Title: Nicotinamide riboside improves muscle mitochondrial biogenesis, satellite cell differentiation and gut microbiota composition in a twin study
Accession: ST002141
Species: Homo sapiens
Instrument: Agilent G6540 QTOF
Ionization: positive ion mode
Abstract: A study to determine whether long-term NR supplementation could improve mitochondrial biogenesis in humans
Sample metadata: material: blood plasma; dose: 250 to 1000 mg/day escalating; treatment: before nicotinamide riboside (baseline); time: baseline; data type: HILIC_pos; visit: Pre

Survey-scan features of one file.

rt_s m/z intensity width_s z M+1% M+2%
25 604.386 1.7e5 2 1 37 -
25 1194.821 1.1e5 2 1 79 33
25 707.492 1.3e4 3 - - -
25 631.397 1.1e4 2 - - -
25 750.408 1.0e4 2 - - -
25 560.469 9.7e3 4 - - -
25 605.311 8.0e3 2 - - -
25 615.339 7.2e3 2 - - -
25 1221.830 6.3e3 2 - - -
25 546.454 6.0e3 4 - - -
25 1210.815 2.3e3 2 1 79 -
26 515.414 7.7e5 2 1 33 8
26 532.441 7.3e5 2 1 33 9
26 663.456 6.6e5 2 1 46 10
26 604.460 3.1e4 2 1 39 12
26 537.396 3.0e4 2 1 37 -
26 553.369 1.9e4 3 1 42 20
26 621.312 1.9e4 2 - - -
26 531.409 1.6e4 3 - - -
26 329.215 1.3e4 2 - - -
26 647.459 1.3e4 3 1 49 -
26 708.504 9.2e3 3 - - -
26 607.392 7.7e3 2 1 52 -
26 565.406 7.4e3 2 - - -
26 550.416 6.9e3 3 - - -
26 499.436 6.1e3 2 - - -
26 872.770 4.5e3 3 - - -
26 326.342 4.4e3 2 - - -
26 801.554 4.0e3 2 - - -
26 898.783 2.8e3 2 1 59 -
26 922.785 2.6e3 2 - - -
26 430.379 5.1e4 2 1 32 -
26 431.179 2.8e4 2 1 29 -
26 369.352 2.7e4 2 1 30 -
26 429.373 2.5e4 2 - - -
26 637.307 2.0e4 2 - - -
26 654.333 1.8e4 2 1 43 9
26 551.424 1.7e4 2 - - -
26 552.431 1.2e4 3 1 46 14
26 566.412 1.2e4 2 1 57 -
26 549.409 5.5e3 2 - - -
26 445.368 4.7e3 2 - - -
26 874.785 3.5e3 3 1 60 -
26 572.449 2.9e3 5 - - -
26 583.414 2.9e3 2 - - -
26 367.336 2.8e3 3 - - -
26 587.439 2.8e3 4 1 49 -
27 585.272 7.4e5 2 1 35 7
27 338.342 3.5e5 2 1 24 4
27 299.139 5.4e4 2 1 18 -
27 639.190 4.8e4 2 1 38 12
27 622.308 4.7e4 2 1 32 17
27 301.216 2.8e4 2 1 25 -
27 226.180 2.5e4 2 - - -
27 228.196 2.5e4 3 1 16 -
27 714.370 1.6e4 2 1 38 -
27 742.400 1.1e4 2 1 45 -
27 244.191 1.0e4 2 - - -
27 464.213 9.0e3 2 - - -
27 269.226 7.9e3 2 - - -
27 401.342 5.9e3 2 - - -
27 325.215 5.8e3 3 - - -
27 694.330 5.3e3 2 - - -
27 728.385 5.2e3 2 - - -
27 319.227 4.6e3 4 - - -
27 366.374 3.9e3 4 - - -
27 399.250 3.5e3 3 - - -
27 208.169 3.4e3 4 - - -
27 896.297 3.2e3 2 - - -
27 870.433 3.1e3 2 - - -
27 354.337 3.0e3 4 - - -
27 718.401 2.5e3 2 - - -
28 568.297 2.4e6 2 1 27 6
28 640.318 1.2e5 2 1 31 9
28 320.171 9.9e4 3 1 13 3
28 584.264 9.3e4 2 - - -
28 816.424 6.7e4 2 1 41 12
28 392.192 5.9e4 2 1 17 4
28 577.483 5.3e4 2 1 43 29
28 177.054 4.9e4 2 1 10 -
28 223.097 4.8e4 2 1 15 -
28 575.467 3.7e4 2 1 36 -
28 281.248 3.0e4 2 1 20 -
28 595.493 2.7e4 2 1 34 22
28 279.232 1.8e4 2 1 21 -
28 312.160 1.8e4 2 - - -
28 299.258 1.6e4 2 - - -
28 149.023 1.5e4 2 - - -
28 593.478 1.3e4 2 1 46 -
28 336.325 1.2e4 2 1 24 -
28 436.219 1.1e4 2 - - -
28 573.453 9.3e3 2 - - -
28 557.455 9.2e3 3 - - -
28 573.252 8.9e3 2 - - -
28 295.227 8.6e3 3 1 22 -
28 619.496 8.4e3 2 1 39 -
28 524.272 8.3e3 2 1 33 -
28 556.296 7.5e3 2 - - -
28 297.243 7.1e3 3 - - -
28 581.240 6.9e3 2 - - -
28 380.337 6.8e3 3 1 26 -
28 386.218 6.4e3 2 - - -
28 617.477 6.3e3 2 - - -
28 551.271 6.2e3 2 - - -
28 450.234 5.8e3 2 - - -
28 639.530 5.7e3 2 - - -
28 635.466 5.6e3 2 - - -
28 641.545 5.3e3 2 1 34 -
28 99.044 5.0e3 2 - - -
28 888.444 5.0e3 2 - - -
28 712.340 4.8e3 2 - - -
28 475.298 4.5e3 4 1 42 -
28 519.404 4.4e3 2 1 39 -
28 352.321 4.4e3 2 - - -
28 572.318 4.1e3 2 - - -
28 198.185 3.9e3 3 - - -
28 284.127 3.7e3 2 - - -
28 277.216 3.6e3 3 - - -
28 405.373 3.6e3 2 - - -
28 313.238 3.4e3 2 - - -
28 589.447 3.3e3 2 - - -
28 547.435 2.9e3 2 - - -
28 541.296 2.7e3 2 - - -
28 523.435 2.4e3 2 - - -
28 539.430 2.3e3 2 - - -
28 334.309 2.3e3 4 - - -
28 621.514 2.2e3 2 - - -
28 286.144 2.0e5 2 1 18 -
28 309.112 3.8e4 2 - - -
28 415.211 2.8e4 2 1 25 -
28 285.079 2.2e4 2 - - -
28 239.129 1.1e4 2 - - -
28 521.420 9.2e3 3 1 43 -
28 468.389 9.1e3 3 1 42 -
28 424.363 8.9e3 3 1 33 -
28 163.075 6.6e3 3 - - -
28 315.196 6.0e3 2 - - -
28 698.360 5.9e3 2 1 41 -
28 496.276 5.1e3 4 - - -
28 326.304 4.4e3 2 - - -
28 403.138 4.1e3 2 - - -
28 341.211 4.0e3 4 - - -
28 303.143 3.8e3 2 - - -
28 302.138 3.5e3 5 - - -
28 293.210 2.4e3 4 - - -
28 229.198 2.2e3 7 - - -
29 387.194 1.1e5 2 1 22 4
29 400.078 1.6e4 2 - - -
29 432.239 1.4e4 2 - - -
29 324.202 7.7e3 2 - - -
29 329.232 7.0e3 2 - - -
29 512.416 6.9e3 3 - - -
29 716.403 5.4e3 2 - - -
29 315.134 4.8e3 4 - - -
29 556.443 4.7e3 4 - - -
29 317.211 3.8e3 4 - - -
29 600.468 3.2e3 5 - - -
29 331.131 3.0e3 2 - - -
29 418.234 2.6e3 2 - - -
29 333.207 2.3e3 5 - - -
29 207.159 3.4e4 2 1 11 -
29 431.231 1.8e4 2 - - -
29 431.316 1.2e4 2 - - -
29 224.186 7.3e3 2 - - -
29 471.347 7.2e3 2 - - -
29 131.107 4.5e3 2 - - -
29 804.459 4.3e3 2 - - -
29 127.112 4.2e3 2 - - -
29 73.064 3.3e3 2 - - -
29 512.270 3.0e3 6 - - -
29 752.374 2.4e3 6 1 41 -
30 271.064 3.0e4 2 1 21 32
30 311.128 2.4e4 2 1 24 -
30 182.058 1.9e4 2 - - -
30 165.031 9.7e3 2 - - -
30 655.316 8.3e3 2 1 40 -
30 338.181 7.6e3 2 - - -
30 406.207 5.0e3 2 - - -
30 470.260 3.4e3 2 - - -
31 514.286 6.3e4 2 1 24 6
31 266.161 3.7e4 2 1 16 -
31 384.083 3.6e4 2 1 19 -
31 249.134 3.1e4 2 - - -
31 583.256 6.8e3 3 - - -
31 316.121 2.9e3 4 - - -
31 536.272 2.9e3 2 - - -
31 763.417 2.4e3 2 - - -
31 136.112 6.4e3 12 - - -
31 300.090 3.4e3 2 - - -
32 250.065 5.9e4 2 1 15 5
32 284.332 1.1e4 2 1 21 -
32 452.214 4.4e3 2 - - -
32 277.098 2.5e3 3 - - -
32 898.463 2.3e3 3 1 46 -
32 195.088 1.9e5 2 1 9 -
32 211.144 6.0e3 2 - - -
32 396.223 5.4e3 2 - - -
32 318.134 3.3e3 2 - - -
32 324.994 3.0e3 2 - - -
32 475.219 2.5e3 2 - - -
32 256.264 2.3e3 2 - - -
32 212.145 2.2e3 11 - - -
33 218.129 8.9e4 2 1 13 -
33 363.217 1.5e4 2 1 23 -
33 197.129 7.7e3 3 - - -
34 198.053 5.2e4 2 - - -
34 181.027 3.2e4 2 - - -
34 225.064 9.8e3 2 - - -
34 204.114 7.2e3 2 - - -
34 370.208 7.0e3 2 - - -
34 152.070 6.8e3 2 - - -
34 255.114 7.8e4 2 1 16 -
34 237.103 6.6e4 2 1 17 -
34 292.076 3.9e4 2 1 17 7
34 299.150 1.1e4 2 - - -
34 194.097 8.1e3 2 - - -
34 593.334 4.7e3 2 - - -
34 595.349 4.3e3 2 1 50 -
34 202.087 3.3e3 2 - - -
34 300.159 2.3e3 3 - - -
35 114.091 1.5e5 2 1 6 -
35 436.235 4.5e4 2 1 25 -
35 480.272 7.9e3 2 - - -
35 597.364 4.6e3 2 - - -
35 271.206 3.6e3 2 - - -
35 505.147 3.2e3 2 - - -
35 507.162 2.4e3 4 - - -
36 583.256 3.2e4 2 - - -
36 331.130 3.8e3 2 - - -
36 430.387 2.9e3 2 - - -
36 349.140 2.4e3 2 - - -
37 333.145 5.4e3 4 1 27 -
37 158.118 4.7e3 2 - - -
37 132.102 3.3e3 4 - - -
37 284.171 9.8e3 2 - - -
37 267.145 8.9e3 2 - - -
37 325.172 7.3e3 3 1 28 -
37 402.358 3.7e3 3 - - -
38 177.102 1.2e5 2 1 11 -
38 460.275 1.6e4 2 - - -
38 144.102 9.8e3 2 - - -
38 144.982 9.4e3 5 1 8 57
39 235.181 1.1e4 2 - - -
39 665.245 1.1e4 4 1 32 -
39 144.174 3.7e3 2 - - -
39 103.955 2.8e3 5 - - -
39 100.075 4.5e4 2 - - -
39 585.269 1.7e4 3 1 32 8
39 874.667 4.7e3 2 1 61 -
39 876.682 4.2e3 2 1 64 -
39 872.650 4.0e3 2 - - -
39 878.697 3.2e3 2 1 54 -
39 512.466 3.0e3 2 - - -
39 169.098 2.6e3 2 - - -
40 794.607 4.6e5 2 1 50 -
40 792.591 2.7e5 2 1 47 -
40 818.606 1.5e5 2 1 48 -
40 790.575 1.2e5 2 1 47 -
40 246.124 3.6e4 2 - - -
40 816.590 3.0e4 2 1 48 -
40 854.569 2.9e4 2 1 55 -
40 856.583 2.1e4 2 1 42 -
40 848.649 1.3e4 4 1 60 -
40 858.598 1.2e4 2 1 47 -
40 860.614 1.1e4 2 1 47 -
40 846.635 9.4e3 2 1 54 -
40 850.665 9.2e3 2 1 57 -
40 862.629 7.9e3 2 1 51 -
40 844.621 5.3e3 2 1 50 -
40 130.159 5.2e3 13 - - -
40 842.605 2.2e3 2 - - -
40 810.601 1.4e6 2 1 46 22
40 834.602 6.7e5 2 1 51 -
40 766.576 3.1e5 2 1 45 -
40 768.590 3.0e5 2 1 42 21
40 832.586 2.5e5 2 1 50 -
40 830.569 6.8e4 2 1 51 -
40 765.563 1.9e4 2 - - -
40 1574.152 1.7e4 3 1 90 -
40 181.072 1.6e4 4 - - -
40 828.554 7.6e3 2 1 57 -
41 782.569 3.1e6 4 1 47 -
41 806.570 2.4e6 2 1 49 -
41 808.584 1.4e6 2 1 42 -
41 1591.148 1.0e5 2 1 117 87
41 804.553 6.8e4 2 1 53 -
41 742.574 6.1e4 2 1 43 -
41 1550.145 1.4e4 2 1 79 84
41 740.556 3.3e3 4 - - -
42 784.583 1.8e6 2 1 43 -
42 786.600 1.3e6 2 1 42 16
42 780.554 7.0e5 2 1 50 -
42 1540.131 1.7e5 2 1 88 -
42 1566.143 1.5e5 2 1 74 84
42 1564.130 1.1e5 2 1 88 -
42 1538.115 4.5e4 2 1 94 -
42 184.074 3.0e4 4 1 6 -
42 426.357 2.2e4 2 1 26 -
42 779.542 1.1e4 2 - - -
42 1526.139 8.0e3 2 1 71 102
42 125.000 6.1e3 3 - - -
42 428.372 5.0e3 4 - - -
42 1524.131 4.4e3 2 1 81 -
42 716.556 3.1e3 3 1 46 -
42 758.570 5.9e6 2 1 45 -
42 756.555 3.9e5 3 1 44 -
42 1516.133 2.9e5 2 1 90 87
42 1514.114 3.6e4 2 1 93 -
42 1490.113 2.9e4 2 1 77 64
42 754.538 2.9e4 2 1 46 -
42 400.342 2.0e4 2 1 25 -
42 1488.099 1.1e4 2 - - -
42 1512.098 7.3e3 2 1 84 -
42 1531.136 6.9e3 3 - - -
42 1503.133 5.8e3 2 - - -
42 1537.104 5.2e3 4 - - -
42 1500.128 3.1e3 2 1 84 -
42 719.572 2.8e3 4 - - -
42 272.259 2.4e3 4 - - -
43 732.554 2.9e5 2 1 42 20
43 730.538 1.1e5 2 1 44 -
43 706.538 4.5e4 2 1 39 9
43 185.129 4.2e4 2 1 13 -
43 195.123 2.7e4 4 1 9 -
43 704.522 2.0e4 2 1 42 -
43 818.591 1.6e4 2 1 48 -
43 822.565 1.1e4 2 1 49 -
43 398.327 9.4e3 2 1 24 -
43 816.574 8.8e3 5 1 47 -
43 824.577 8.2e3 4 1 45 -
43 720.559 7.6e3 2 1 37 -
43 1558.135 6.0e3 2 - - -
43 1556.128 5.4e3 2 - - -
43 826.592 5.4e3 4 1 41 -
43 1533.134 5.3e3 4 1 87 63
43 212.149 4.3e3 4 - - -
43 396.310 3.5e3 2 - - -
43 432.280 3.3e3 3 - - -
43 476.306 3.3e3 2 - - -
43 1582.133 3.2e3 2 1 82 84
43 520.332 3.1e3 2 - - -
43 344.229 2.9e3 4 - - -
43 388.253 2.8e3 2 - - -
43 828.606 2.8e3 5 1 47 -
43 123.055 2.3e3 4 - - -
43 858.493 2.2e3 8 - - -
43 774.566 1.4e5 2 1 42 15
43 370.295 7.4e4 2 1 24 -
43 790.560 4.4e4 4 1 44 -
43 800.580 3.5e4 2 1 43 -
43 798.566 3.1e4 2 - - -
43 802.594 2.4e4 2 1 44 -
43 1342.832 2.4e4 2 1 81 58
43 372.310 2.0e4 2 1 19 -
43 750.543 1.8e4 4 1 43 -
43 358.295 1.5e4 2 1 19 -
43 678.506 1.1e4 2 1 41 11
43 752.554 8.7e3 4 1 46 -
43 749.533 7.9e3 2 - - -
43 392.279 7.4e3 2 - - -
43 151.097 6.3e3 3 - - -
43 1370.859 5.9e3 2 1 60 -
43 394.295 4.6e3 2 - - -
43 316.212 4.2e3 2 - - -
43 1508.107 3.2e3 2 1 67 78
43 168.123 2.9e3 2 - - -
44 585.271 1.8e5 2 1 32 7
44 368.279 2.8e4 2 1 26 -
44 724.526 1.1e4 2 1 40 -
44 1366.832 6.9e3 2 1 71 99
44 570.308 6.3e3 2 - - -
44 583.254 5.1e3 2 1 54 -
44 174.149 5.1e3 2 - - -
44 378.782 4.6e3 3 - - -
44 858.583 4.1e3 4 1 45 -
44 842.590 4.0e3 5 1 62 -
44 846.542 2.6e3 7 1 50 -
44 1391.833 2.5e3 2 - - -
45 356.279 1.1e4 4 1 22 -
45 812.543 7.8e3 5 1 49 -
45 726.539 4.2e3 2 1 32 53
45 856.569 3.7e3 5 1 36 -
45 831.561 3.7e3 4 - - -
45 722.511 3.1e3 2 1 60 -
45 854.555 3.1e3 7 - - -
45 344.279 5.4e4 2 1 23 3
45 764.523 1.6e4 3 1 43 -
45 366.264 9.2e3 3 1 19 -
45 838.558 9.0e3 4 1 53 -
45 136.112 3.8e3 14 - - -
46 342.264 7.0e4 3 1 25 -
46 814.558 1.2e4 4 1 49 -
46 840.573 7.2e3 4 1 37 -
46 740.522 6.6e3 3 - - -
46 828.539 3.0e3 5 1 52 -
46 193.098 1.1e4 2 - - -
46 138.128 5.6e3 3 - - -
46 748.539 3.1e3 4 - - -
46 358.288 3.0e3 2 - - -
47 330.264 5.5e3 4 - - -
